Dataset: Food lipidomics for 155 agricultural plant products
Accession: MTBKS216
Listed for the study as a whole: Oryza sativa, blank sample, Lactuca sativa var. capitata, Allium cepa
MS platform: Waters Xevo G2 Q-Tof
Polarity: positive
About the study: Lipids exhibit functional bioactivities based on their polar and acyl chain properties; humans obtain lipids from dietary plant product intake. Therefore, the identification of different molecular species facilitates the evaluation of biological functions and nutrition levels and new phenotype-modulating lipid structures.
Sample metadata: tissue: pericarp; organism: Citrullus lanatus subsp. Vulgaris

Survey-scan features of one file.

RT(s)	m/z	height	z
424	858.533	5.4e2	-
424	1469.039	3.3e2	-
424	857.518	1.2e3	-
424	147.934	9.2e2	-
424	1467.018	8.3e2	-
424	592.588	7.5e2	1
424	894.544	5.8e2	-
424	533.530	1.2e3	1
424	190.962	7.8e2	-
424	855.507	6.7e2	1
424	806.671	5.3e2	-
424	1029.824	3.9e2	-
424	864.683	3.6e2	-
424	111.094	3.4e2	-
425	748.611	1.3e3	-
425	535.430	1.2e3	-
425	855.527	9.7e2	-
425	595.482	7.0e2	-
425	536.425	5.8e2	-
425	853.695	4.9e2	-
425	872.560	1.1e3	-
425	888.767	1.0e3	1
425	941.651	8.2e2	-
425	547.545	4.8e2	-
425	676.628	4.2e2	-
425	1468.020	6.2e2	-
425	664.611	5.4e2	-
425	888.708	4.0e2	-
426	1054.855	5.9e2	-
426	893.512	5.1e2	-
426	580.454	4.7e2	-
426	865.717	4.6e2	-
426	183.154	4.4e2	-
426	1465.023	3.8e2	-
427	826.686	1.1e3	-
427	1466.991	1.1e3	-
427	758.563	7.9e2	-
427	943.666	6.1e2	-
427	409.381	3.4e2	-
427	882.717	6.8e2	-
